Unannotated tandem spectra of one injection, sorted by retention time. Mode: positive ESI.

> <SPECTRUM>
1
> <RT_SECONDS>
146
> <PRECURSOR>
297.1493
238.116: I = 100
205.120: I = 67
154.045: I = 67
144.052: I = 67
124.092: I = 67
123.090: I = 100
122.074: I = 67
107.078: I = 33
81.047: I = 33
79.043: I = 67

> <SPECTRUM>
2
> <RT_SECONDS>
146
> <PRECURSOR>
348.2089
257.100: I = 28
199.188: I = 56
136.066: I = 56
108.087: I = 14
98.987: I = 28
93.869: I = 14
92.895: I = 14
86.098: I = 100
67.907: I = 14
67.052: I = 14

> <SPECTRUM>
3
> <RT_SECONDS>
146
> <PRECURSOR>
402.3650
402.362: I = 93
343.290: I = 40
296.155: I = 13
210.193: I = 13
193.108: I = 13
136.068: I = 13
87.036: I = 34
86.033: I = 76
85.030: I = 100
60.081: I = 20

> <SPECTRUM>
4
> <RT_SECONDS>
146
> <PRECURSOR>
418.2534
402.370: I = 34
343.288: I = 34
95.087: I = 17
93.077: I = 17
86.100: I = 100
85.029: I = 34
59.952: I = 17
47.940: I = 17
46.984: I = 17
43.945: I = 17

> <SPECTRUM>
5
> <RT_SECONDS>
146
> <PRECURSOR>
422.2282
293.188: I = 67
229.148: I = 67
212.121: I = 67
184.079: I = 67
125.004: I = 100
86.104: I = 33
85.030: I = 33
58.025: I = 33
55.941: I = 33
44.052: I = 33

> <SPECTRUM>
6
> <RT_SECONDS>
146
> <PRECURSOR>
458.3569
458.359: I = 100
399.273: I = 50
184.075: I = 37
125.114: I = 12
112.147: I = 25
107.132: I = 12
95.079: I = 12
86.097: I = 25
81.035: I = 12
74.901: I = 12

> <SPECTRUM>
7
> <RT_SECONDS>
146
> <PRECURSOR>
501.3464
458.356: I = 7
383.193: I = 7
380.276: I = 27
122.077: I = 100

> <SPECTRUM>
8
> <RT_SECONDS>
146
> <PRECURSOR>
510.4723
510.475: I = 100
475.323: I = 12
442.249: I = 12
339.305: I = 18
297.220: I = 12
211.036: I = 18
184.082: I = 30
155.017: I = 18
122.074: I = 18
85.030: I = 30

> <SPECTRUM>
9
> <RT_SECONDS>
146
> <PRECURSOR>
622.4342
622.440: I = 40
510.478: I = 10
325.249: I = 10
184.077: I = 100
117.150: I = 5
96.041: I = 10
89.048: I = 5
86.098: I = 5
61.918: I = 5
47.047: I = 5

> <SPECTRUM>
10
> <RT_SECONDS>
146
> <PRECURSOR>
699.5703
699.567: I = 100
640.489: I = 39
622.429: I = 24
184.079: I = 39
101.114: I = 8
87.023: I = 8
86.097: I = 8
85.980: I = 8
79.004: I = 8
71.978: I = 8

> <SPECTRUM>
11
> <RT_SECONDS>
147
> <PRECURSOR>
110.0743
93.048: I = 100
83.066: I = 100
82.060: I = 33
68.088: I = 33
67.906: I = 33
67.044: I = 33
66.036: I = 100
56.052: I = 33
44.007: I = 33
41.060: I = 29

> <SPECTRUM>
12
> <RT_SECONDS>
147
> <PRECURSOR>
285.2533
253.080: I = 40
137.070: I = 40
136.065: I = 100
110.076: I = 20
106.972: I = 20
95.089: I = 20
93.029: I = 20
91.062: I = 20
71.086: I = 40
67.040: I = 20

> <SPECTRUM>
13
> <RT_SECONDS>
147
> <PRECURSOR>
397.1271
397.128: I = 67
196.126: I = 33
176.940: I = 33
173.149: I = 33
153.070: I = 33
138.143: I = 33
137.063: I = 33
115.057: I = 33
85.031: I = 100
83.010: I = 33

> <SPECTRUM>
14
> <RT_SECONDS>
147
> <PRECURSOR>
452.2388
280.264: I = 21
279.181: I = 34
262.145: I = 11
174.073: I = 16
147.084: I = 11
146.065: I = 11
136.065: I = 56
120.084: I = 100
104.055: I = 16
58.067: I = 11

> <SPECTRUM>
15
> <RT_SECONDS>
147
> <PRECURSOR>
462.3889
341.031: I = 26
223.069: I = 10
184.083: I = 100
166.068: I = 10
136.067: I = 21
125.001: I = 53
86.100: I = 87
60.085: I = 21
56.041: I = 5
50.051: I = 5

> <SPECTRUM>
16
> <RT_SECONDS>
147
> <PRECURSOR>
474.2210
474.215: I = 54
462.391: I = 100
361.134: I = 22
341.029: I = 14
184.083: I = 14
136.067: I = 14
122.071: I = 7
86.097: I = 14
84.887: I = 7
60.953: I = 7

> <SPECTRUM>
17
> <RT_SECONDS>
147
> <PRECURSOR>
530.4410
471.294: I = 100
430.918: I = 29
341.314: I = 29
136.065: I = 29
122.073: I = 72
85.031: I = 29
60.081: I = 29
56.937: I = 14
53.014: I = 14
44.048: I = 14

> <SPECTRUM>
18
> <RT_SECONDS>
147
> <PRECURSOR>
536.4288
536.434: I = 89
530.423: I = 13
503.113: I = 13
415.042: I = 40
341.031: I = 22
326.980: I = 18
281.065: I = 100
184.086: I = 13
147.071: I = 45
104.115: I = 13

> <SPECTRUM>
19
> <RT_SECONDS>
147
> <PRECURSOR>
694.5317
558.291: I = 19
536.434: I = 70
281.065: I = 19
206.888: I = 10
193.024: I = 10
184.079: I = 100
147.999: I = 10
147.074: I = 10
133.088: I = 19
89.059: I = 19

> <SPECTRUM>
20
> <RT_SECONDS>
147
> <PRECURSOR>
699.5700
694.521: I = 35
640.493: I = 100
290.887: I = 18
221.146: I = 18
185.171: I = 18
184.081: I = 35
164.931: I = 18
133.093: I = 18
122.118: I = 18
48.917: I = 18

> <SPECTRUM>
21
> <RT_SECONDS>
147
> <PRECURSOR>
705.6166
705.609: I = 22
185.085: I = 4
184.079: I = 100

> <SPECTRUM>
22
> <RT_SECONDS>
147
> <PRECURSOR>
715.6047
705.553: I = 65
656.454: I = 10
339.295: I = 10
186.084: I = 5
185.089: I = 10
184.077: I = 100
174.884: I = 5
158.115: I = 5
98.984: I = 5
86.100: I = 10

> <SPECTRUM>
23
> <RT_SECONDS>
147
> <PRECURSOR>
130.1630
128.054: I = 16
103.056: I = 67
88.116: I = 11
77.042: I = 100
74.101: I = 11
57.073: I = 27
53.039: I = 11
44.049: I = 5
43.008: I = 5
41.040: I = 31

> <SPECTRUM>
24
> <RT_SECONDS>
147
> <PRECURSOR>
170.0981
110.076: I = 100
93.047: I = 34
83.061: I = 48
82.054: I = 8
81.046: I = 6

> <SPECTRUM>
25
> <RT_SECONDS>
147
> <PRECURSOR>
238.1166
120.082: I = 100
103.059: I = 4

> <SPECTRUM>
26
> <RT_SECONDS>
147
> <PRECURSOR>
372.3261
372.322: I = 28
313.250: I = 7
211.212: I = 5
120.082: I = 8
85.030: I = 100
60.081: I = 9

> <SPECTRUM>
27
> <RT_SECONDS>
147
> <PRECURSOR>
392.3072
372.319: I = 23
313.245: I = 18
150.029: I = 12
149.025: I = 18
136.063: I = 23
85.030: I = 100
81.046: I = 6
76.094: I = 6
71.090: I = 6
44.049: I = 92

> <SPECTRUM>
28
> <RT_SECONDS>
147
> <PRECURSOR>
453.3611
453.360: I = 100
435.343: I = 87
340.271: I = 16
322.260: I = 16
227.189: I = 10
226.199: I = 10
209.174: I = 10
136.063: I = 16
114.096: I = 5
47.949: I = 5

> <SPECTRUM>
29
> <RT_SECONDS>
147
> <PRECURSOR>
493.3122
475.311: I = 17
453.354: I = 13
339.300: I = 100
265.258: I = 17
155.017: I = 47
121.106: I = 8
98.986: I = 8
95.085: I = 8
93.074: I = 8
81.073: I = 13

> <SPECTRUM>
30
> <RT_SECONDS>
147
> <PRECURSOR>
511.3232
475.311: I = 5
340.308: I = 8
339.300: I = 100
265.258: I = 5
229.055: I = 5
184.075: I = 5
155.018: I = 8
135.121: I = 8
95.086: I = 10
81.078: I = 5

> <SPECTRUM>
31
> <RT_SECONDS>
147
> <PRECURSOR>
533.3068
533.314: I = 100
515.300: I = 11
441.257: I = 11
379.304: I = 8
339.303: I = 33
269.053: I = 6
195.009: I = 59
185.868: I = 6
176.996: I = 14
143.022: I = 6

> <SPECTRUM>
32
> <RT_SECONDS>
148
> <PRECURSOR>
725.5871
725.587: I = 100
703.602: I = 32
666.513: I = 44
665.483: I = 4
591.079: I = 4
542.518: I = 6
330.688: I = 4
184.081: I = 60
146.984: I = 4
86.101: I = 4

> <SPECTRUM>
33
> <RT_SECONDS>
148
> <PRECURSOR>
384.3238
325.249: I = 67
136.067: I = 67
130.057: I = 33
117.092: I = 33
108.112: I = 33
102.892: I = 33
95.089: I = 33
85.033: I = 100
55.031: I = 33
50.030: I = 33

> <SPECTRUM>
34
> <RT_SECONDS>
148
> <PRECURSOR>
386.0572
327.273: I = 10
225.229: I = 7
136.065: I = 69
85.031: I = 100
60.084: I = 8

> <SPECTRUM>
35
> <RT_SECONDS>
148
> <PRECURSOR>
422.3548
422.349: I = 100
386.338: I = 19
327.265: I = 26
223.148: I = 10
184.079: I = 31
136.068: I = 19
125.008: I = 14
86.099: I = 14
85.034: I = 14
60.084: I = 10

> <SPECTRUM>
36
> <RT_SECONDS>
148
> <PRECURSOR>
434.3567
434.355: I = 100
184.079: I = 19
166.068: I = 2
125.004: I = 15
86.099: I = 20
60.083: I = 4

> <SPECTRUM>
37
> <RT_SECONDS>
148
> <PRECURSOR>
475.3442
475.345: I = 53
434.358: I = 100
184.079: I = 5
125.001: I = 7
122.073: I = 5
86.100: I = 7

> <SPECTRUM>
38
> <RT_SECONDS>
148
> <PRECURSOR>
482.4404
482.443: I = 100
475.348: I = 40
423.282: I = 24
313.297: I = 16
282.084: I = 16
136.050: I = 8
125.105: I = 8
109.094: I = 8
86.097: I = 8
85.030: I = 32

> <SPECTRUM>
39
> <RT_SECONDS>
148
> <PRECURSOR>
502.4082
502.410: I = 100
122.076: I = 14
121.109: I = 5
109.105: I = 5
95.091: I = 5
85.030: I = 12
69.070: I = 4
67.055: I = 4
60.081: I = 7
57.035: I = 4

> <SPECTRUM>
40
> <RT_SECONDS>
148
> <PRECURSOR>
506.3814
506.378: I = 100
502.407: I = 36
362.238: I = 8
312.146: I = 8
240.115: I = 8
184.084: I = 8
181.037: I = 12
104.110: I = 44
86.097: I = 8
67.053: I = 4

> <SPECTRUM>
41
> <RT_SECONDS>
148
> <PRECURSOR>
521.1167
136.067: I = 100

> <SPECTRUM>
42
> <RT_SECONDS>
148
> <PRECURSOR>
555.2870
555.284: I = 35
463.249: I = 9
205.169: I = 4
198.984: I = 13
170.098: I = 9
136.065: I = 100
122.076: I = 9
119.086: I = 4
90.010: I = 4
53.950: I = 4

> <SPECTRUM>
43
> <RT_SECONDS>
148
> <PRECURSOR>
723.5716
723.563: I = 100
664.494: I = 37
593.846: I = 6
540.494: I = 9
184.077: I = 6
146.989: I = 3
134.002: I = 3
117.093: I = 3
86.101: I = 6
73.931: I = 3

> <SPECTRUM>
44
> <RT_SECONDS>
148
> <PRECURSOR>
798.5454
798.557: I = 10
793.359: I = 5
723.574: I = 32
664.501: I = 8
663.472: I = 5
292.906: I = 5
184.081: I = 5
136.067: I = 100

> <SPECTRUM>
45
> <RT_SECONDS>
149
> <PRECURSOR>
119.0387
119.039: I = 27
99.005: I = 11
92.025: I = 100
91.061: I = 11
77.015: I = 11
65.017: I = 37
59.052: I = 16
53.017: I = 11
42.035: I = 11
41.040: I = 5

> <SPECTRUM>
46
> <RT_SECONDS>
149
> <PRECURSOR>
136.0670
136.067: I = 38
119.039: I = 100
94.043: I = 8
92.028: I = 18
67.031: I = 5

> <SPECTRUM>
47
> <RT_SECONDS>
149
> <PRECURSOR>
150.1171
136.067: I = 37
119.040: I = 100
94.042: I = 6
92.028: I = 22

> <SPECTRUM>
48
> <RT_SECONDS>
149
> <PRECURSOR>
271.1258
136.067: I = 100
119.039: I = 6

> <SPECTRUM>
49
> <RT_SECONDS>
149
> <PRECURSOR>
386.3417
386.338: I = 35
327.262: I = 9
225.227: I = 5
144.105: I = 5
136.067: I = 44
85.030: I = 100
60.084: I = 10

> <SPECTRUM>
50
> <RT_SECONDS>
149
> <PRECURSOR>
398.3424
398.344: I = 41
339.269: I = 6
237.234: I = 5
144.105: I = 4
85.031: I = 100
60.083: I = 10

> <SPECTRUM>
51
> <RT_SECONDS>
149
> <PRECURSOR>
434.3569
434.361: I = 100
398.347: I = 3
184.079: I = 18
166.070: I = 2
125.001: I = 20
86.099: I = 21
85.029: I = 2
71.075: I = 1
60.085: I = 5

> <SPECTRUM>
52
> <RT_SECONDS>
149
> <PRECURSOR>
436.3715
436.373: I = 100
434.358: I = 30
184.079: I = 17
125.004: I = 22
86.099: I = 26
60.081: I = 5

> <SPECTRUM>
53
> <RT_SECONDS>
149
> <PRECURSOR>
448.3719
448.374: I = 84
436.376: I = 100
184.077: I = 19
125.006: I = 8
95.086: I = 4
86.099: I = 11
85.029: I = 6
81.073: I = 4
71.086: I = 4
60.086: I = 4

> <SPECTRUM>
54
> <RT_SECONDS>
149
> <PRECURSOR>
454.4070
454.408: I = 100
448.368: I = 14
436.349: I = 21
395.239: I = 7
255.168: I = 5
144.106: I = 5
136.060: I = 5
111.118: I = 5
85.031: I = 94
60.080: I = 5

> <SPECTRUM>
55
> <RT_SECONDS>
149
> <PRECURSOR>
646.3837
454.405: I = 58
436.344: I = 17
219.075: I = 8
198.109: I = 8
197.026: I = 8
188.832: I = 8
136.063: I = 100
95.910: I = 8
85.031: I = 34
41.046: I = 8

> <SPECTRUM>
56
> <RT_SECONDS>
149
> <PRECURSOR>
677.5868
677.588: I = 17
184.081: I = 100

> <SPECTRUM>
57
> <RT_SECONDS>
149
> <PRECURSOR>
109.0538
82.044: I = 100
81.044: I = 100
72.007: I = 100
55.033: I = 100
54.038: I = 100
48.910: I = 86
45.006: I = 86
44.013: I = 86
42.008: I = 86
41.041: I = 100

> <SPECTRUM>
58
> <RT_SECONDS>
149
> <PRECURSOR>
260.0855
242.075: I = 36
136.925: I = 24
98.977: I = 100
83.086: I = 12
80.072: I = 12
70.002: I = 12
69.074: I = 24
62.059: I = 24
55.054: I = 24
44.052: I = 12

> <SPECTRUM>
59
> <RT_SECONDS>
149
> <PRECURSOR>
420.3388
420.335: I = 100
260.085: I = 19
156.081: I = 47
136.070: I = 19
125.001: I = 28
110.076: I = 37
86.099: I = 9
54.020: I = 9
44.052: I = 9
43.053: I = 9

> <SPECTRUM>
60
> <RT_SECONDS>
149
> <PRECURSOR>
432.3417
432.346: I = 100
420.347: I = 16
271.071: I = 11
184.081: I = 27
125.001: I = 27
89.063: I = 11
86.100: I = 32
81.078: I = 5
71.073: I = 5
60.083: I = 11

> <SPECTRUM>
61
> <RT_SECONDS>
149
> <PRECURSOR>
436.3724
436.373: I = 100
432.340: I = 1
185.089: I = 1
184.081: I = 19
166.068: I = 1
125.003: I = 18
87.102: I = 1
86.099: I = 20
60.083: I = 3

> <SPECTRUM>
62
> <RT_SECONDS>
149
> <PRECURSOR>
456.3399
436.379: I = 100
397.262: I = 93
184.081: I = 6
146.987: I = 8
86.099: I = 46
85.030: I = 8

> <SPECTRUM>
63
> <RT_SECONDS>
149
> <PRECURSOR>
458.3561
458.359: I = 56
456.330: I = 11
399.278: I = 100
397.265: I = 24
184.077: I = 7
136.065: I = 15
86.100: I = 15

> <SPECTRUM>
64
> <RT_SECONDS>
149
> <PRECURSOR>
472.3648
472.359: I = 100
458.353: I = 31
399.284: I = 18
136.065: I = 25
86.097: I = 18
85.030: I = 25
83.091: I = 12
81.073: I = 12
67.058: I = 12
60.084: I = 12

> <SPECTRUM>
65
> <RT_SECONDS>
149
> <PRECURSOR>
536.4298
536.427: I = 100
503.126: I = 12
472.368: I = 9
415.045: I = 29
341.031: I = 19
281.065: I = 78
221.089: I = 9
184.082: I = 15
147.074: I = 12
104.108: I = 16

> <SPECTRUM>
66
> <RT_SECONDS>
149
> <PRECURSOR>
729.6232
729.628: I = 23
536.444: I = 11
281.070: I = 5
184.081: I = 100

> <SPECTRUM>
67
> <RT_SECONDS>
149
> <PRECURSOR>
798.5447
798.553: I = 19
729.620: I = 8
697.554: I = 8
184.077: I = 8
136.065: I = 100

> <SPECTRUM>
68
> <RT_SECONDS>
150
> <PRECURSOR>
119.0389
119.040: I = 45
92.032: I = 45
77.016: I = 34
67.034: I = 34
65.014: I = 100
59.052: I = 34
44.014: I = 11
43.008: I = 11
42.035: I = 45
40.020: I = 22

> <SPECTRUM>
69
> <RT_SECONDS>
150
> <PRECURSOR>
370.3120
136.993: I = 7
136.067: I = 29
127.976: I = 7
121.095: I = 7
111.049: I = 7
103.023: I = 7
92.972: I = 7
92.026: I = 7
85.033: I = 100
60.081: I = 14

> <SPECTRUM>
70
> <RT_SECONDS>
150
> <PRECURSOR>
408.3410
408.338: I = 100
184.079: I = 45
166.068: I = 5
136.063: I = 8
125.003: I = 40
98.988: I = 5
86.097: I = 30
85.027: I = 3
71.076: I = 5
60.083: I = 11

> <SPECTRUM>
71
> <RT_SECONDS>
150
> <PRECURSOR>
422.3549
422.355: I = 100
408.341: I = 49
184.081: I = 23
179.117: I = 7
166.066: I = 10
125.003: I = 46
110.076: I = 3
107.052: I = 3
86.100: I = 14
60.085: I = 7

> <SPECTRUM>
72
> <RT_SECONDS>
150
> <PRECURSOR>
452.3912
452.385: I = 47
422.355: I = 16
147.091: I = 5
144.106: I = 11
136.068: I = 100
109.953: I = 5
109.105: I = 11
97.106: I = 11
89.032: I = 5
85.031: I = 31

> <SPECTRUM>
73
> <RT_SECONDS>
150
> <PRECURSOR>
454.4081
454.405: I = 100
452.400: I = 12
436.352: I = 30
293.291: I = 7
275.287: I = 5
210.177: I = 5
136.065: I = 5
85.030: I = 62
81.071: I = 5
60.083: I = 12

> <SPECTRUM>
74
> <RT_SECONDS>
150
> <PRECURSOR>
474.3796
454.402: I = 100
436.358: I = 25
395.332: I = 25
299.872: I = 25
136.063: I = 38
85.031: I = 51
81.068: I = 13
67.038: I = 13
60.080: I = 25
54.037: I = 13

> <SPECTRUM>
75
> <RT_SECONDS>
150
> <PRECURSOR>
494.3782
494.385: I = 100
476.372: I = 7
474.362: I = 11
436.264: I = 7
420.338: I = 7
340.375: I = 7
339.308: I = 11
322.364: I = 11
136.067: I = 19
104.112: I = 7

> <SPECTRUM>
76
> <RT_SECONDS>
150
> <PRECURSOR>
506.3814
506.384: I = 100
494.397: I = 7
322.361: I = 7
240.115: I = 5
184.082: I = 5
181.033: I = 5
104.112: I = 15
94.924: I = 2
86.101: I = 5
67.058: I = 2

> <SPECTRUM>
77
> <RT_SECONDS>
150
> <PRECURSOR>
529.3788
506.390: I = 21
470.287: I = 6
438.354: I = 6
437.213: I = 6
408.312: I = 21
198.980: I = 6
136.070: I = 6
122.076: I = 100

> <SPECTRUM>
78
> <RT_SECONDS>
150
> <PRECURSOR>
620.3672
529.271: I = 9
408.310: I = 9
313.294: I = 9
184.077: I = 17
136.065: I = 100
130.075: I = 4
129.118: I = 4
122.074: I = 9
100.057: I = 4
68.010: I = 4

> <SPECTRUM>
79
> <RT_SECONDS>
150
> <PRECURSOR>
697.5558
697.561: I = 100
638.481: I = 35
620.394: I = 6
514.500: I = 6
184.077: I = 9
110.888: I = 3
92.013: I = 3
86.101: I = 3
67.923: I = 3
56.036: I = 3

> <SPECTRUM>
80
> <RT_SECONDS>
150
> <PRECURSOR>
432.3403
432.342: I = 100
250.820: I = 5
246.040: I = 5
184.080: I = 50
166.066: I = 7
136.066: I = 5
125.003: I = 31
89.064: I = 5
86.098: I = 14
60.085: I = 5

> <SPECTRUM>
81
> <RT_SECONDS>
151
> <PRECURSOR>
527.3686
508.403: I = 100
435.205: I = 23
395.066: I = 18
392.322: I = 12
283.087: I = 9
198.982: I = 12
136.066: I = 34
122.079: I = 9
104.116: I = 6
44.051: I = 12

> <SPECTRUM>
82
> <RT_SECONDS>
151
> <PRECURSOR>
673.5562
673.551: I = 9
184.080: I = 100

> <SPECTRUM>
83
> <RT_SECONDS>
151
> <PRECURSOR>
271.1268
136.066: I = 100

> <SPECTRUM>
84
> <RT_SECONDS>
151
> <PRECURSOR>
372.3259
372.329: I = 19
313.252: I = 5
211.211: I = 5
144.105: I = 5
85.031: I = 100
60.081: I = 10

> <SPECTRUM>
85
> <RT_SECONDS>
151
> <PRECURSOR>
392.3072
372.324: I = 84
313.254: I = 24
150.032: I = 10
149.035: I = 10
136.070: I = 10
85.029: I = 82
71.954: I = 5
62.944: I = 5
60.081: I = 10
44.049: I = 100

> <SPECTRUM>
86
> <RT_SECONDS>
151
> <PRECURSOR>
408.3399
408.343: I = 100
307.350: I = 2
184.077: I = 43
166.071: I = 4
149.033: I = 2
136.065: I = 2
125.000: I = 37
98.988: I = 4
86.097: I = 46
60.082: I = 13

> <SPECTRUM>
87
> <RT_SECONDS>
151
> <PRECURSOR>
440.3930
428.395: I = 100
393.263: I = 14
369.317: I = 21
337.820: I = 14
289.056: I = 21
278.230: I = 14
136.068: I = 35
85.030: I = 91
80.951: I = 14
60.082: I = 14

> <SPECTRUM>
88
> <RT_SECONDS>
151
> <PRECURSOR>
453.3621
453.362: I = 100
435.346: I = 93
340.281: I = 10
322.258: I = 22
209.172: I = 6
136.066: I = 11
114.093: I = 6

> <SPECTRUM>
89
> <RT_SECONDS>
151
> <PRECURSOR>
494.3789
494.378: I = 100
476.368: I = 9
453.359: I = 12
435.363: I = 13
322.364: I = 12
240.109: I = 9
136.068: I = 7
104.113: I = 19
86.096: I = 16
44.049: I = 9

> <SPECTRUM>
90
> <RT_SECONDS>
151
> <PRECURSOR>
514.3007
494.381: I = 24
456.336: I = 100
455.346: I = 8
397.256: I = 55
395.250: I = 8
305.137: I = 8
202.982: I = 8
136.066: I = 16
113.037: I = 8
86.097: I = 12

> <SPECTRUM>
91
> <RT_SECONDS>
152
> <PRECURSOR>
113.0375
113.038: I = 20
96.013: I = 88
95.028: I = 5
70.031: I = 100
68.014: I = 20
53.001: I = 5
44.016: I = 5
43.021: I = 18
42.035: I = 19
40.021: I = 16

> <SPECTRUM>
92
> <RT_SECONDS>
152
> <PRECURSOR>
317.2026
272.188: I = 45
271.198: I = 30
254.163: I = 100
237.137: I = 30
196.175: I = 85
147.088: I = 60
137.049: I = 30
136.063: I = 30
97.013: I = 60
81.074: I = 30

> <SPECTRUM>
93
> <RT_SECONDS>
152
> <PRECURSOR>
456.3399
456.345: I = 20
397.265: I = 100
86.099: I = 13

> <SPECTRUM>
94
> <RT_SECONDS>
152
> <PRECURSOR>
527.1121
508.391: I = 100
395.072: I = 27
355.288: I = 11
283.047: I = 8
263.024: I = 11
223.005: I = 8
198.976: I = 5
136.068: I = 5
104.112: I = 5
44.050: I = 5

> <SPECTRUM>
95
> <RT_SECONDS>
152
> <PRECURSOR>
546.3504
546.355: I = 100
487.283: I = 63
395.060: I = 20
325.863: I = 20
185.081: I = 10
184.079: I = 40
150.918: I = 10
146.994: I = 20
136.065: I = 20
86.099: I = 20

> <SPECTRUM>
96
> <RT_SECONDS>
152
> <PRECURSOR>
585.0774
549.098: I = 79
417.054: I = 100
416.056: I = 35
395.063: I = 15
374.035: I = 15
341.000: I = 30
297.989: I = 10
285.004: I = 15
208.948: I = 10
96.930: I = 10

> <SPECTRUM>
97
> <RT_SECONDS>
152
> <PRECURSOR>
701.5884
701.587: I = 15
184.081: I = 100

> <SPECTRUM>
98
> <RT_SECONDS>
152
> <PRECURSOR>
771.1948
703.602: I = 35
545.127: I = 6
527.117: I = 42
395.063: I = 6
184.079: I = 100

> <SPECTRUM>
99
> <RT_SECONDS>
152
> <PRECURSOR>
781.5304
723.570: I = 100
722.527: I = 41
598.513: I = 16
527.104: I = 33
395.069: I = 16
262.070: I = 16
185.081: I = 16
184.075: I = 16
146.985: I = 16
86.099: I = 25

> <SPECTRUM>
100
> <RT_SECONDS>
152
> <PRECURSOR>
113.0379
113.035: I = 19
96.010: I = 100
95.027: I = 9
70.032: I = 86
68.014: I = 14
53.006: I = 5
43.021: I = 10
42.037: I = 7
40.020: I = 23

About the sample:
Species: Homo sapiens
Mass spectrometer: ABI Sciex 6600 TripleTOF
Preparation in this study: Cells extracted with acetonitrile:methanol:water 2:2:1 with labeled internal standards, homogenized, sonicated, dried, reconstituted in 50% acetonitrile; HILIC (BEH Amide) UPLC with TripleTOF 6600 IDA, positive mode.
Sample: genotype: YEATS4 knockdown; strain: MCF-7; material: breast cancer cells; chromatography: Reversed phase; ACQUITY UPLC BEH Amide (100 x 2.1mm,1.7um); sample source: MCF-7 cell
Data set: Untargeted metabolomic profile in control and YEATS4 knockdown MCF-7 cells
